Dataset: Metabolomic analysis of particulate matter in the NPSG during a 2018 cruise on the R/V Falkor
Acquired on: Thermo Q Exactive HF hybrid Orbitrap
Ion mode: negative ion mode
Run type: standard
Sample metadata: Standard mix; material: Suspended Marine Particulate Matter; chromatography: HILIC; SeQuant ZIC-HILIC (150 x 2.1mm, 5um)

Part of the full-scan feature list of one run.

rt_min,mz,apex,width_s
6.18,129.091,1.3e5,10
6.18,113.060,9.1e4,11
6.21,61.027,2.8e5,52
6.22,144.056,2.6e5,21
6.22,201.077,1.9e5,50
6.22,275.114,1.5e5,19
6.22,157.015,1.2e5,15
6.24,61.009,1.7e5,20
6.24,229.108,1.0e5,10
6.25,172.957,3.4e5,68
6.25,103.030,2.1e5,16
6.25,60.974,1.3e5,9
6.27,202.073,1.6e5,13
6.28,71.013,2.2e5,51
6.28,185.154,1.2e5,23
6.28,203.056,9.4e4,5
6.30,60.870,4.9e5,9
6.30,117.054,1.6e5,16
6.31,100.762,2.2e5,25
6.31,151.039,1.2e5,6
6.33,241.108,1.1e5,6
6.34,75.008,2.0e5,41
6.36,155.070,1.1e5,9
6.37,141.003,3.7e5,37
6.39,154.946,1.9e5,19
6.39,100.003,1.1e5,6
6.40,60.870,4.2e5,7
6.42,129.091,1.3e5,15
6.42,213.073,1.1e5,23
6.43,171.067,5.4e5,4
6.43,131.035,5.2e5,7
6.43,134.035,5.2e5,4
6.43,163.062,5.1e5,6
6.43,124.051,5.1e5,5
6.43,150.066,4.9e5,7
6.43,122.035,4.8e5,5
6.43,86.024,4.7e5,6
6.43,159.067,4.7e5,4
6.43,138.066,4.1e5,5
6.43,177.077,3.6e5,6
6.43,95.024,3.4e5,5
6.43,175.061,3.3e5,9
6.43,114.018,3.3e5,10
6.43,162.066,3.2e5,4
6.43,121.040,2.9e5,5
6.43,108.055,2.8e5,7
6.43,172.062,2.6e5,5
6.43,146.071,2.2e5,7
6.43,187.061,1.7e5,10
6.45,61.009,1.8e5,28
6.46,307.140,1.3e5,31
6.48,168.004,1.1e5,6
6.48,257.103,9.2e4,7
6.49,141.003,2.9e5,19
6.49,127.050,1.6e5,25
6.49,215.074,1.1e5,5
6.54,368.026,2.3e5,15
6.54,227.341,2.1e5,24
6.54,117.055,9.7e4,13
6.54,125.899,9.4e4,11
6.54,219.124,8.3e4,5
6.56,303.145,8.3e4,10
6.57,60.869,5.1e5,9
6.57,134.035,4.4e5,10
6.57,163.062,4.1e5,10
6.57,147.067,2.6e5,20
6.57,74.024,2.0e5,15
6.57,173.082,1.7e5,14
6.57,198.078,1.6e5,18
6.57,134.071,1.5e5,18
6.57,137.035,1.5e5,22
6.59,103.030,1.4e5,12
6.62,113.060,1.0e5,17
6.63,333.156,1.6e5,16
6.63,273.098,1.1e5,14
6.65,562.874,1.8e5,19
6.65,101.042,1.4e5,19
6.65,108.055,1.4e5,6
6.65,125.035,1.2e5,11
6.65,275.114,1.1e5,23
6.66,61.017,4.1e5,13
6.66,84.008,1.6e5,70
6.66,293.108,1.3e5,13
6.66,213.073,1.1e5,5
6.70,60.974,1.8e5,24
6.71,96.055,1.1e5,5
6.73,305.125,9.2e4,14
6.76,60.967,2.1e5,12
6.76,172.976,1.4e5,6
6.79,61.009,1.4e5,14
6.80,110.035,2.3e5,7
6.80,97.039,1.3e5,7
6.80,117.091,1.1e5,11
6.85,136.076,8.2e4,12
6.86,61.003,1.6e5,14
6.88,307.054,3.0e5,17
6.88,137.940,1.3e5,27
6.89,227.340,2.0e5,22
6.89,105.959,1.3e5,42
6.89,114.018,1.2e5,8
